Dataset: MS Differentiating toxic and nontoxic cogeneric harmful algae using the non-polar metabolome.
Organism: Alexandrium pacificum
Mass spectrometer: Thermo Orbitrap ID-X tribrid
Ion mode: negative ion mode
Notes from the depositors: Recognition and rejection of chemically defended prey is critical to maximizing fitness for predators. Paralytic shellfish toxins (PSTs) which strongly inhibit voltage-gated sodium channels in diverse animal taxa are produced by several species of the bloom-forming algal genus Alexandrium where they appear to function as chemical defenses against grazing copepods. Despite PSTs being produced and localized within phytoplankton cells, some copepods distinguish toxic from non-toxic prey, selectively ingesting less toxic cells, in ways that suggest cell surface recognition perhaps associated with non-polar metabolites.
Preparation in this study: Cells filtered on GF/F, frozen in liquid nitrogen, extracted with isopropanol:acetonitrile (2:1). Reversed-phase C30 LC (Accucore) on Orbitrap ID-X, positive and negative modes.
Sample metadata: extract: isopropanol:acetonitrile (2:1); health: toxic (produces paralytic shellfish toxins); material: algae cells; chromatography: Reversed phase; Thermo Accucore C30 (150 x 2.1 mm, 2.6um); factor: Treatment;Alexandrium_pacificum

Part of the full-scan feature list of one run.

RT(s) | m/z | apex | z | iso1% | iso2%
56 | 583.312 | 1.8e5 | - | - | -
56 | 559.312 | 1.7e5 | - | - | -
56 | 615.302 | 1.7e5 | - | - | -
56 | 417.250 | 1.5e5 | - | - | -
56 | 213.150 | 1.5e5 | - | - | -
56 | 451.234 | 1.5e5 | - | - | -
56 | 599.343 | 1.4e5 | - | - | -
56 | 539.287 | 1.4e5 | - | - | -
56 | 553.303 | 1.3e5 | - | - | -
56 | 505.258 | 1.2e5 | - | - | -
56 | 442.253 | 1.2e5 | - | - | -
56 | 613.286 | 1.2e5 | - | - | -
56 | 385.169 | 1.1e5 | - | - | -
56 | 341.197 | 5.4e5 | - | - | -
56 | 415.234 | 4.2e5 | - | - | -
56 | 471.261 | 4.1e5 | - | - | -
56 | 249.153 | 2.2e5 | - | - | -
56 | 489.271 | 2.1e5 | - | - | -
56 | 597.291 | 1.6e5 | - | - | -
56 | 657.349 | 1.5e5 | - | - | -
56 | 183.103 | 1.4e5 | - | - | -
56 | 627.302 | 1.4e5 | - | - | -
56 | 419.130 | 1.4e5 | - | - | -
56 | 305.176 | 1.3e5 | - | - | -
56 | 363.194 | 1.2e5 | - | - | -
56 | 465.250 | 1.1e5 | - | - | -
57 | 449.150 | 5.8e5 | 1 | 21 | -
57 | 221.082 | 5.5e5 | - | - | -
57 | 313.202 | 4.9e5 | - | - | -
57 | 229.145 | 4.8e5 | - | - | -
57 | 387.185 | 3.7e5 | - | - | -
57 | 511.256 | 3.1e5 | - | - | -
57 | 707.344 | 2.9e5 | - | - | -
57 | 688.326 | 2.8e5 | - | - | -
57 | 515.287 | 2.8e5 | - | - | -
57 | 455.229 | 2.8e5 | - | - | -
57 | 541.267 | 2.8e5 | - | - | -
57 | 695.465 | 2.3e5 | - | - | -
57 | 350.126 | 2.2e5 | - | - | -
57 | 545.298 | 2.1e5 | - | - | -
57 | 571.312 | 2.1e5 | - | - | -
57 | 475.256 | 2.0e5 | - | - | -
57 | 401.255 | 1.9e5 | - | - | -
57 | 493.245 | 1.8e5 | - | - | -
57 | 345.228 | 1.3e5 | - | - | -
57 | 509.277 | 1.1e5 | - | - | -
57 | 415.307 | 1.1e5 | - | - | -
58 | 429.250 | 4.0e5 | - | - | -
58 | 441.250 | 4.0e5 | - | - | -
58 | 501.271 | 2.9e5 | - | - | -
58 | 269.122 | 2.9e5 | - | - | -
58 | 557.296 | 2.8e5 | - | - | -
58 | 367.212 | 2.5e5 | - | - | -
58 | 423.185 | 2.2e5 | - | - | -
58 | 487.292 | 2.1e5 | - | - | -
58 | 497.276 | 2.0e5 | - | - | -
58 | 543.319 | 1.8e5 | - | - | -
58 | 525.308 | 1.7e5 | - | - | -
58 | 387.239 | 1.6e5 | - | - | -
58 | 273.081 | 1.6e5 | - | - | -
58 | 326.205 | 1.6e5 | - | - | -
58 | 423.239 | 1.4e5 | - | - | -
58 | 481.281 | 1.4e5 | - | - | -
58 | 651.203 | 1.3e5 | - | - | -
58 | 553.267 | 1.3e5 | - | - | -
58 | 567.317 | 1.2e5 | - | - | -
58 | 226.995 | 1.2e5 | - | - | -
58 | 615.338 | 2.0e5 | - | - | -
58 | 173.926 | 1.5e5 | - | - | -
58 | 514.275 | 1.1e5 | - | - | -
58 | 344.215 | 1.1e5 | - | - | -
59 | 269.176 | 5.6e5 | 1 | 26 | -
59 | 399.239 | 4.9e5 | 1 | 34 | -
59 | 281.176 | 2.9e5 | - | - | -
59 | 453.250 | 2.5e5 | - | - | -
59 | 599.307 | 2.1e5 | - | - | -
59 | 467.266 | 1.8e5 | - | - | -
59 | 561.291 | 1.3e5 | - | - | -
59 | 776.499 | 1.3e5 | - | - | -
59 | 796.468 | 1.2e5 | - | - | -
59 | 719.406 | 7.5e5 | 1 | 48 | 61
59 | 589.334 | 5.8e5 | 1 | 27 | -
59 | 672.269 | 5.2e5 | 1 | 40 | -
59 | 1093.763 | 3.3e5 | 1 | 55 | -
59 | 425.218 | 3.2e5 | - | - | -
59 | 529.303 | 2.5e5 | - | - | -
59 | 272.195 | 1.9e5 | - | - | -
59 | 512.961 | 1.4e5 | - | - | -
59 | 458.248 | 1.4e5 | - | - | -
60 | 243.161 | 4.9e5 | - | - | -
60 | 411.239 | 3.9e5 | 1 | 22 | -
60 | 443.265 | 3.3e5 | 1 | 31 | -
60 | 527.287 | 2.6e5 | - | - | -
60 | 381.228 | 2.2e5 | - | - | -
60 | 1127.724 | 1.9e5 | - | - | -
60 | 555.317 | 1.6e5 | - | - | -
60 | 632.365 | 1.6e5 | - | - | -
60 | 689.177 | 1.6e5 | - | - | -
60 | 662.240 | 1.3e5 | - | - | -
60 | 644.274 | 1.2e5 | - | - | -
60 | 683.429 | 7.4e5 | 1 | 45 | 33
60 | 339.217 | 6.5e5 | - | - | -
60 | 541.303 | 1.9e5 | - | - | -
60 | 409.223 | 1.6e5 | - | - | -
60 | 517.303 | 1.3e5 | - | - | -
61 | 213.056 | 6.0e5 | - | - | -
61 | 369.228 | 4.9e5 | 1 | 21 | -
61 | 357.228 | 4.8e5 | - | - | -
61 | 371.244 | 3.2e5 | 1 | 28 | -
61 | 301.202 | 3.1e5 | - | - | -
61 | 469.281 | 3.0e5 | - | - | -
61 | 483.297 | 2.6e5 | - | - | -
61 | 684.327 | 2.6e5 | 1 | 39 | -
61 | 1101.709 | 1.9e5 | 1 | 63 | -
61 | 359.126 | 1.6e5 | - | - | -
61 | 613.322 | 1.6e5 | - | - | -
61 | 691.443 | 1.5e5 | - | - | -
61 | 807.436 | 1.1e5 | - | - | -
61 | 327.218 | 6.5e5 | 1 | 20 | -
61 | 414.258 | 1.5e5 | - | - | -
61 | 644.287 | 1.5e5 | - | - | -
62 | 383.244 | 5.0e5 | - | - | -
62 | 1009.705 | 3.0e5 | 1 | 67 | -
62 | 511.292 | 2.1e5 | - | - | -
62 | 462.964 | 1.6e5 | - | - | -
62 | 569.296 | 1.5e5 | - | - | -
62 | 303.160 | 1.3e5 | - | - | -
62 | 611.343 | 1.2e5 | - | - | -
62 | 353.233 | 5.3e5 | - | - | -
62 | 499.292 | 2.3e5 | - | - | -
62 | 391.180 | 2.0e5 | - | - | -
62 | 662.341 | 1.2e5 | - | - | -
62 | 358.231 | 1.2e5 | - | - | -
63 | 413.255 | 5.1e5 | - | - | -
63 | 457.281 | 3.1e5 | - | - | -
63 | 437.201 | 2.1e5 | - | - | -
63 | 295.192 | 2.0e5 | - | - | -
63 | 1079.747 | 1.3e5 | 1 | 72 | -
63 | 473.178 | 1.2e5 | - | - | -
63 | 669.385 | 1.1e5 | - | - | -
64 | 315.217 | 2.2e5 | - | - | -
64 | 645.310 | 1.8e5 | - | - | -
64 | 176.826 | 1.6e5 | - | - | -
64 | 622.359 | 1.5e5 | - | - | -
64 | 513.308 | 2.2e5 | - | - | -
64 | 769.316 | 1.7e5 | - | - | -
65 | 1155.622 | 6.6e5 | 1 | 62 | 35
65 | 1165.651 | 5.5e5 | 1 | 64 | 21
65 | 257.176 | 3.5e5 | - | - | -
65 | 1067.702 | 3.3e5 | 1 | 72 | -
65 | 642.290 | 3.2e5 | 1 | 48 | -
65 | 766.297 | 3.2e5 | - | - | -
65 | 638.354 | 2.9e5 | 1 | 41 | -
65 | 439.270 | 2.9e5 | - | - | -
65 | 425.255 | 2.7e5 | - | - | -
65 | 420.251 | 2.1e5 | - | - | -
65 | 409.260 | 1.8e5 | - | - | -
65 | 699.158 | 1.7e5 | 1 | 56 | -
65 | 569.333 | 1.4e5 | - | - | -
65 | 501.308 | 1.3e5 | - | - | -
65 | 351.217 | 1.2e5 | - | - | -
65 | 986.520 | 4.4e5 | - | - | -
65 | 652.319 | 3.7e5 | 1 | 28 | -
65 | 453.286 | 2.7e5 | - | - | -
65 | 655.338 | 2.3e5 | - | - | -
65 | 395.244 | 2.2e5 | - | - | -
65 | 527.324 | 1.9e5 | - | - | -
65 | 495.297 | 1.6e5 | - | - | -
65 | 354.236 | 1.6e5 | - | - | -
65 | 384.247 | 1.5e5 | - | - | -
65 | 387.286 | 1.2e5 | - | - | -
66 | 471.297 | 2.4e5 | - | - | -
66 | 534.229 | 2.2e5 | - | - | -
66 | 539.324 | 1.2e5 | - | - | -
66 | 239.129 | 1.1e5 | - | - | -
66 | 385.259 | 4.0e5 | 1 | 28 | -
66 | 293.176 | 3.7e5 | - | - | -
66 | 337.238 | 1.8e5 | - | - | -
66 | 767.300 | 1.5e5 | - | - | -
66 | 428.237 | 1.5e5 | - | - | -
66 | 1115.716 | 1.2e5 | - | - | -
66 | 365.233 | 1.1e5 | - | - | -
67 | 174.829 | 4.5e5 | - | - | -
67 | 493.318 | 3.6e5 | 1 | 37 | -
67 | 427.270 | 3.2e5 | - | - | -
67 | 174.827 | 2.3e5 | - | - | -
67 | 423.275 | 1.6e5 | - | - | -
67 | 512.961 | 1.4e5 | - | - | -
67 | 373.202 | 1.4e5 | - | - | -
68 | 807.490 | 1.3e5 | 1 | 72 | -
69 | 427.234 | 5.7e5 | - | - | -
69 | 309.153 | 2.1e5 | - | - | -
69 | 368.252 | 1.8e5 | - | - | -
69 | 557.333 | 1.4e5 | - | - | -
70 | 297.207 | 7.3e5 | - | - | -
70 | 1127.724 | 2.2e5 | 1 | 55 | -
71 | 441.286 | 3.6e5 | - | - | -
71 | 342.236 | 2.8e5 | - | - | -
71 | 431.184 | 4.2e5 | 1 | 20 | -
71 | 687.310 | 2.1e5 | - | - | -
72 | 801.288 | 1.9e5 | - | - | -
72 | 356.252 | 1.4e5 | - | - | -
73 | 299.223 | 3.5e5 | - | - | -
73 | 677.281 | 1.5e5 | - | - | -
74 | 384.124 | 1.6e5 | - | - | -
74 | 298.211 | 1.3e5 | - | - | -
74 | 684.342 | 1.4e5 | - | - | -
75 | 355.249 | 6.7e5 | - | - | -
75 | 357.207 | 1.5e5 | - | - | -
75 | 1167.656 | 1.2e5 | - | - | -
76 | 255.197 | 3.5e5 | - | - | -
76 | 1155.622 | 6.9e5 | 1 | 67 | 37
76 | 399.275 | 4.3e5 | - | - | -
76 | 497.313 | 2.4e5 | - | - | -
76 | 329.233 | 2.3e5 | - | - | -
76 | 502.339 | 2.0e5 | 1 | 42 | -
77 | 1165.650 | 7.1e5 | 1 | 62 | 20
77 | 413.291 | 2.8e5 | 1 | 28 | -
77 | 381.264 | 5.4e5 | 1 | 26 | -
77 | 208.098 | 4.4e5 | - | - | -
77 | 411.275 | 2.9e5 | 1 | 31 | -
77 | 527.254 | 2.8e5 | - | - | -
78 | 562.956 | 4.2e5 | - | - | -
78 | 400.279 | 1.3e5 | - | - | -
79 | 293.140 | 6.9e5 | 1 | 19 | -
79 | 673.344 | 1.8e5 | - | - | -
79 | 289.181 | 3.9e5 | - | - | -
79 | 429.286 | 1.2e5 | - | - | -
79 | 396.161 | 1.1e5 | - | - | -
80 | 323.223 | 3.9e5 | 1 | 22 | -
80 | 709.321 | 2.1e5 | 1 | 44 | 38
80 | 787.337 | 1.9e5 | 1 | 38 | -
80 | 467.302 | 1.9e5 | 1 | 27 | -
81 | 397.260 | 4.4e5 | - | - | -
81 | 415.270 | 3.1e5 | - | - | -
81 | 554.333 | 1.8e5 | - | - | -
81 | 987.523 | 1.8e5 | - | - | -
81 | 437.291 | 1.5e5 | - | - | -
81 | 215.165 | 1.4e5 | - | - | -
81 | 583.348 | 1.3e5 | - | - | -
81 | 985.517 | 7.5e5 | - | - | -
81 | 343.249 | 3.9e5 | - | - | -
81 | 541.339 | 1.6e5 | - | - | -
81 | 269.213 | 1.6e5 | - | - | -
81 | 571.348 | 1.2e5 | - | - | -
82 | 553.340 | 1.4e5 | - | - | -
82 | 515.324 | 1.2e5 | - | - | -
82 | 369.264 | 6.2e5 | - | - | -
82 | 401.291 | 1.2e5 | - | - | -
83 | 623.268 | 2.9e5 | - | - | -
83 | 585.364 | 1.3e5 | - | - | -
83 | 387.275 | 1.2e5 | - | - | -
84 | 545.254 | 3.6e5 | 1 | 33 | -
84 | 442.290 | 1.1e5 | - | - | -
84 | 527.254 | 5.9e5 | 1 | 25 | -
84 | 455.302 | 3.6e5 | 1 | 33 | -
84 | 1127.724 | 2.1e5 | 1 | 64 | 30
85 | 293.213 | 3.9e5 | 1 | 23 | -
85 | 536.345 | 2.9e5 | - | - | -
85 | 370.268 | 1.6e5 | - | - | -
85 | 463.271 | 5.3e5 | - | - | -
85 | 669.258 | 2.6e5 | 1 | 31 | -
85 | 833.403 | 1.5e5 | 1 | 49 | -
86 | 395.280 | 4.2e5 | - | - | -
86 | 593.242 | 2.6e5 | - | - | -
86 | 337.238 | 2.1e5 | - | - | -
86 | 509.277 | 2.0e5 | - | - | -
86 | 431.265 | 1.2e5 | - | - | -
87 | 309.207 | 3.2e5 | - | - | -
87 | 821.452 | 2.1e5 | 1 | 49 | -
87 | 200.859 | 2.8e5 | - | - | -
87 | 469.237 | 2.5e5 | 1 | 34 | -
87 | 313.175 | 1.6e5 | - | - | -
88 | 464.274 | 1.9e5 | - | - | -
88 | 317.212 | 1.6e5 | - | - | -
89 | 321.174 | 5.8e5 | 1 | 22 | 21
89 | 485.313 | 2.4e5 | - | - | -
89 | 315.196 | 1.6e5 | 1 | 33 | -
89 | 229.181 | 1.5e5 | - | - | -
89 | 415.249 | 1.3e5 | - | - | -
89 | 558.328 | 1.3e5 | - | - | -
89 | 326.187 | 4.7e5 | 1 | 13 | -
89 | 612.953 | 4.0e5 | 1 | 13 | -
89 | 547.269 | 2.6e5 | - | - | -
89 | 396.284 | 1.1e5 | - | - | -
90 | 511.329 | 2.2e5 | - | - | -
90 | 547.254 | 1.5e5 | - | - | -
90 | 419.221 | 1.1e5 | - | - | -
91 | 745.436 | 2.7e5 | 1 | 52 | -
91 | 671.274 | 2.2e5 | - | - | -
91 | 499.329 | 1.9e5 | - | - | -
91 | 357.264 | 1.8e5 | - | - | -
91 | 508.341 | 1.7e5 | - | - | -
91 | 379.156 | 1.2e5 | - | - | -
91 | 580.349 | 5.4e5 | 1 | 43 | -
91 | 625.284 | 2.1e5 | 1 | 34 | -
91 | 772.504 | 1.5e5 | - | - | -
91 | 721.365 | 1.4e5 | - | - | -
92 | 823.468 | 2.3e5 | 1 | 55 | -
92 | 671.349 | 1.5e5 | - | - | -
93 | 289.181 | 2.5e5 | - | - | -
93 | 1365.976 | 1.4e5 | - | - | -
93 | 597.364 | 1.4e5 | - | - | -
94 | 409.296 | 6.1e5 | 1 | 30 | -
94 | 556.349 | 2.1e5 | 1 | 29 | -
94 | 511.292 | 1.5e5 | - | - | -
94 | 537.345 | 1.2e5 | - | - | -
94 | 446.313 | 2.3e5 | - | - | -
95 | 627.284 | 7.6e5 | 1 | 36 | -
95 | 276.992 | 1.1e5 | - | - | -
95 | 542.747 | 3.0e5 | - | - | -
95 | 540.749 | 1.9e5 | - | - | -
95 | 481.258 | 1.7e5 | - | - | -
95 | 497.274 | 1.7e5 | - | - | -
96 | 544.745 | 1.6e5 | - | - | -
97 | 353.200 | 5.2e5 | 1 | 20 | -
97 | 463.217 | 2.9e5 | 1 | 28 | -
97 | 341.212 | 7.4e5 | - | - | -
97 | 359.222 | 3.8e5 | - | - | -
97 | 358.994 | 1.2e5 | - | - | -
98 | 707.344 | 3.5e5 | 1 | 44 | -
98 | 293.213 | 2.6e5 | - | - | -
98 | 383.223 | 1.7e5 | - | - | -
98 | 455.014 | 1.3e5 | - | - | -
99 | 263.166 | 1.9e5 | - | - | -
99 | 342.215 | 1.4e5 | - | - | -
100 | 355.019 | 1.5e5 | - | - | -
100 | 327.190 | 1.2e5 | - | - | -
100 | 433.281 | 1.8e5 | - | - | -
100 | 249.150 | 1.4e5 | - | - | -
100 | 259.002 | 1.4e5 | - | - | -
100 | 651.299 | 1.1e5 | - | - | -
101 | 397.227 | 2.9e5 | - | - | -
101 | 435.312 | 2.4e5 | - | - | -
101 | 342.273 | 1.2e5 | - | - | -
101 | 618.960 | 1.1e5 | - | - | -
101 | 411.254 | 2.5e5 | - | - | -
101 | 341.004 | 1.6e5 | - | - | -
101 | 323.013 | 1.6e5 | - | - | -
102 | 397.238 | 5.3e5 | 1 | 23 | -
102 | 555.353 | 2.2e5 | - | - | -
102 | 464.256 | 1.6e5 | - | - | -
102 | 624.238 | 1.2e5 | - | - | -
102 | 601.029 | 1.2e5 | - | - | -
102 | 543.355 | 1.1e5 | - | - | -
102 | 455.338 | 5.2e5 | - | - | -
102 | 674.352 | 4.6e5 | 1 | 37 | -
102 | 371.280 | 4.4e5 | 1 | 25 | -
102 | 425.291 | 4.4e5 | - | - | -
102 | 469.318 | 3.3e5 | 1 | 29 | -
102 | 465.323 | 2.1e5 | - | - | -
102 | 525.306 | 1.7e5 | - | - | -
102 | 291.008 | 1.5e5 | - | - | -
102 | 428.310 | 1.5e5 | - | - | -
102 | 581.369 | 1.4e5 | - | - | -
102 | 299.259 | 1.4e5 | - | - | -
102 | 405.017 | 1.3e5 | - | - | -
102 | 1665.958 | 1.3e5 | - | - | -
102 | 683.401 | 1.2e5 | - | - | -
102 | 529.339 | 1.2e5 | - | - | -
102 | 422.328 | 1.2e5 | - | - | -
102 | 565.374 | 1.2e5 | - | - | -
103 | 448.261 | 4.9e5 | 1 | 38 | 16
103 | 546.345 | 4.4e5 | 1 | 30 | -
103 | 596.336 | 4.2e5 | 1 | 53 | 42
103 | 457.318 | 3.7e5 | - | - | -
103 | 513.344 | 3.1e5 | 1 | 36 | -
103 | 452.279 | 2.5e5 | - | - | -
103 | 481.318 | 2.1e5 | - | - | -
103 | 571.385 | 1.8e5 | - | - | -
103 | 788.975 | 1.7e5 | - | - | -
103 | 357.301 | 1.4e5 | - | - | -
103 | 524.369 | 1.2e5 | - | - | -
103 | 681.422 | 1.2e5 | - | - | -
103 | 515.360 | 1.1e5 | - | - | -
103 | 886.551 | 6.1e5 | 1 | 57 | 18
103 | 557.369 | 1.6e5 | - | - | -
103 | 521.349 | 1.5e5 | - | - | -
103 | 720.344 | 1.4e5 | - | - | -
104 | 365.269 | 5.8e5 | 1 | 33 | -
104 | 439.307 | 5.0e5 | 1 | 32 | -
104 | 327.254 | 5.0e5 | - | - | -
104 | 441.253 | 1.7e5 | - | - | -
104 | 599.380 | 1.3e5 | - | - | -
104 | 655.406 | 1.2e5 | - | - | -
104 | 426.294 | 1.1e5 | - | - | -
105 | 446.245 | 3.8e5 | 1 | 31 | -
105 | 385.259 | 3.2e5 | 1 | 25 | -
105 | 673.414 | 1.8e5 | - | - | -
105 | 447.220 | 1.5e5 | - | - | -
105 | 393.228 | 1.5e5 | - | - | -
105 | 393.251 | 1.2e5 | - | - | -
105 | 559.312 | 3.6e5 | 1 | 38 | -
105 | 421.220 | 2.5e5 | - | - | -
105 | 703.439 | 2.5e5 | 1 | 63 | -
105 | 691.349 | 1.8e5 | - | - | -
105 | 451.307 | 1.7e5 | - | - | -
105 | 571.293 | 1.3e5 | - | - | -
106 | 666.386 | 3.5e5 | 1 | 44 | -
106 | 393.172 | 1.7e5 | - | - | -
